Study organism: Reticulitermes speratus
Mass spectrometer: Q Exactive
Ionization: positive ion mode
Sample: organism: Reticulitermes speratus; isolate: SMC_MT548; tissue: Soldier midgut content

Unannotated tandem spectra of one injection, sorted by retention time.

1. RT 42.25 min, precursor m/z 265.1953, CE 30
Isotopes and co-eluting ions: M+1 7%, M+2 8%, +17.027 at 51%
	84.960:100
	163.028:66
	97.008:66
	205.075:38
	127.073:35
	139.055:32
	139.073:30
	145.017:27
	112.896:15
	102.971:15
	181.102:12
	149.024:12
	59.050:11
	181.038:9
	223.086:7
	87.045:7
	78.998:5
	101.060:4
	120.982:4
	95.086:3
	164.034:3

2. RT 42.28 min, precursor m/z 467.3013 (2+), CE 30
	133.086:100
	89.061:100
	177.113:30
	91.594:15
	87.045:14
	80.055:13
	73.029:12
	102.068:11
	149.118:9
	124.081:8
	73.065:8
	607.827:7
	221.139:6
	533.279:6
	95.761:6
	138.125:6
	265.167:5
	416.098:5
	258.983:5
	169.093:5
	175.098:5
	234.865:5

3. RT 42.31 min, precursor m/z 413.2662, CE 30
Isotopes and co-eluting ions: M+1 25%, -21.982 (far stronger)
	269.015:100
	251.004:85
	311.060:73
	226.967:30
	413.267:24
	112.896:13
	243.190:13
	198.807:12
	166.018:12
	192.962:12
	285.302:12
	124.130:10
	161.037:10
	64.989:9
	50.047:9

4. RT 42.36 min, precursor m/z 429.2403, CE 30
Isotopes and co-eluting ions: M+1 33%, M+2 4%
	327.081:100
	83.058:59
	63.004:56
	55.984:51

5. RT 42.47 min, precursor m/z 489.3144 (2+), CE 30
	89.060:100
	133.086:79
	177.113:26
	87.045:20
	91.595:19
	149.118:14
	327.252:13
	102.068:11
	107.071:9
	199.125:8
	134.089:8
	406.124:8
	146.093:8
	131.071:7
	569.388:7
	383.369:7
	117.092:7
	88.705:7
	105.725:7
	278.041:7
	595.200:7
	288.467:7

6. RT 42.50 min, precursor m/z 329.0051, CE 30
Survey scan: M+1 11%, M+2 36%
	98.985:100
	184.970:18
	159.042:14
	174.992:10
	227.017:7
	176.990:3
	174.162:2
	264.709:2
	317.690:2

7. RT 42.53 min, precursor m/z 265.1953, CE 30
	84.960:100
	163.028:71
	97.008:67
	205.075:31
	145.017:28
	139.073:26
	139.055:24
	127.073:24
	181.102:16
	112.896:16
	102.971:15
	59.050:12
	149.024:11
	181.039:11
	87.045:8
	78.998:6
	223.087:4
	164.032:4
	120.981:4
	135.003:4
	174.162:3
	86.883:3

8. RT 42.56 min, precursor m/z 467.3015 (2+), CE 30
	89.061:100
	133.086:95
	177.113:36
	91.593:24
	102.068:15
	87.045:14
	80.055:11
	124.081:10
	107.071:10
	221.140:9
	149.117:9
	155.100:7
	73.029:7
	90.064:7
	570.615:7
	199.124:6
	783.289:5
	287.211:5
	334.840:5
	354.304:5
	75.238:5
	200.141:5

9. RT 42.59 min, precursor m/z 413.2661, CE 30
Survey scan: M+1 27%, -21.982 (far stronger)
	269.015:100
	251.004:76
	311.061:57
	226.967:30
	413.265:13
	301.141:13
	183.913:10
	149.012:10
	280.119:10
	56.075:7

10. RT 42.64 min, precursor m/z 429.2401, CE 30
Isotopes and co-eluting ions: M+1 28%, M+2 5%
	327.078:100
	203.986:65
	293.877:61
	94.129:53
	110.943:53
	74.914:52
	71.889:49

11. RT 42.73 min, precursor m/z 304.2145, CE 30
	111.117:100
	69.071:29
	112.121:8
	199.170:7
	71.050:2

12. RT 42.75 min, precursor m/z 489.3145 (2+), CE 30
	89.061:100
	133.086:96
	91.593:37
	177.113:27
	87.045:17
	327.255:11
	325.993:10
	221.139:9
	199.126:9
	110.988:9
	86.752:9
	107.071:9
	154.089:9
	134.090:8
	189.113:8
	301.016:8
	114.695:8
	154.736:7
	208.755:7
	142.232:7
	73.029:7

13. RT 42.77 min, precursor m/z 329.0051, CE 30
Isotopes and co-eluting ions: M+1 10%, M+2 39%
	98.985:100
	184.970:17
	159.042:15
	174.993:10
	227.017:6
	176.989:5
	114.893:4

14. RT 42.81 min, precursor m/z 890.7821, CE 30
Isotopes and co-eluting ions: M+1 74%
	591.498:100
	95.086:81
	81.070:71
	109.102:66
	83.086:55
	97.102:50
	69.071:49
	123.117:46
	135.117:39
	121.102:37
	496.353:34
	603.537:32
	321.973:31
	425.375:29
	461.286:28
	321.079:27

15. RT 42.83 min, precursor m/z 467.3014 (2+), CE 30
	133.086:100
	89.061:100
	177.112:30
	91.593:29
	87.045:24
	80.055:15
	149.118:14
	73.029:12
	221.139:12
	155.100:11
	102.068:10
	283.176:10
	107.071:8
	543.681:7
	125.552:7
	124.081:6
	711.116:6
	554.221:6
	131.070:5
	143.984:5
	90.647:5
	75.011:5

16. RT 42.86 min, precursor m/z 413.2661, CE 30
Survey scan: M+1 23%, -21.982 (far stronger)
	269.014:100
	251.003:86
	311.061:74
	226.967:27
	413.264:18
	192.961:17
	301.141:16
	228.982:12
	209.935:10
	70.004:10
	176.977:10
	289.307:10
	78.958:9

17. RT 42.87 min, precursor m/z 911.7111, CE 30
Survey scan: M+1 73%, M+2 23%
	757.169:100
	517.878:96
	568.938:94
	504.983:89
	203.982:85

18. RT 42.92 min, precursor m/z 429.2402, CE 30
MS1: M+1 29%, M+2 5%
	327.078:100
	341.187:46
	298.791:44
	106.952:40
	89.018:38

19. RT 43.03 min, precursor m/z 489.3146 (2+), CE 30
	89.061:100
	133.086:74
	177.113:25
	91.595:23
	87.045:15
	102.068:14
	124.081:12
	155.099:12
	149.118:9
	327.255:9
	146.094:8
	131.071:8
	155.600:8
	400.595:8
	667.649:8
	220.559:7
	73.029:7
	138.571:7
	193.761:7
	357.490:6
	73.066:6
	107.071:6

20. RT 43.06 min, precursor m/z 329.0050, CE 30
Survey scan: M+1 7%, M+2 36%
	98.985:100
	159.042:17
	184.969:16
	227.016:8
	174.993:7
	176.990:5
	112.896:3
	221.939:2
	114.893:2

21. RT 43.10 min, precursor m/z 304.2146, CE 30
	111.117:100
	69.071:28
	112.121:8
	199.170:7
	71.050:2

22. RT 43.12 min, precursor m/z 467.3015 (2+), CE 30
	89.061:100
	133.086:99
	177.112:33
	87.045:17
	91.592:16
	102.068:15
	73.029:11
	149.118:11
	124.081:11
	199.124:9
	146.094:8
	80.055:8
	107.071:7
	155.100:7
	131.070:7
	221.139:7
	362.905:7
	73.066:7
	531.105:6
	292.457:5
	77.904:5
	91.597:5

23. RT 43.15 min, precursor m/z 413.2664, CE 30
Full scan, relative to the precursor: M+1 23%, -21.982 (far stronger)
	269.014:100
	251.003:75
	311.060:59
	226.967:37
	413.266:23
	210.972:10

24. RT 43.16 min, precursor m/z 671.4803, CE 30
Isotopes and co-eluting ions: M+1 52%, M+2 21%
	474.268:100
	403.460:98
	527.767:98
	617.730:95
	285.321:91
	294.369:90
	217.088:81
	151.093:81
	108.007:77
	111.067:77

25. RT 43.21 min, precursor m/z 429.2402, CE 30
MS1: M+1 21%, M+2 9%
	327.078:100
	299.956:65
	113.027:64
	96.973:63
	252.880:62
	165.164:58
	114.042:58
	59.050:57

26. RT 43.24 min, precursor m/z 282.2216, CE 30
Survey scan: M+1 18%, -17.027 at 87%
	282.222:100
	225.043:6
	223.065:5
	90.977:5
	81.071:5
	147.003:4
	228.843:4
	71.068:4
	130.898:4
	130.028:4

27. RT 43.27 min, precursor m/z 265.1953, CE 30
	84.960:100
	163.028:70
	97.008:63
	205.075:38
	127.073:32
	139.073:30
	139.055:27
	145.017:20
	102.971:18
	112.896:17
	149.024:15
	59.050:14
	181.039:13
	181.102:10
	78.998:8
	87.045:7
	223.086:6
	101.061:5
	225.104:5
	206.078:3
	115.111:3

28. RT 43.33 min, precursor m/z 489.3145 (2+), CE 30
	133.086:100
	89.061:97
	177.112:30
	87.045:18
	91.594:15
	149.118:14
	102.068:13
	327.251:11
	73.029:11
	124.081:10
	845.511:9
	155.099:8
	171.888:8
	201.583:8
	88.531:8
	315.637:8
	89.033:7
	73.324:6

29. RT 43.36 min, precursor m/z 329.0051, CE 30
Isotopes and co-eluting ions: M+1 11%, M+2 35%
	98.985:100
	184.970:19
	159.042:15
	227.017:11
	174.993:10
	176.990:4
	112.896:3
	258.980:3
	234.096:2

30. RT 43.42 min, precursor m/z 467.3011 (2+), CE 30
	89.061:100
	133.086:81
	177.113:28
	91.591:14
	102.068:11
	149.117:10
	73.029:10
	87.045:9
	80.055:9
	221.138:7
	134.090:6
	124.081:6
	667.649:6
	283.176:6
	677.500:6
	131.070:6
	693.819:5
	377.459:5
	206.427:5
	156.781:5
	70.777:5
	186.119:5
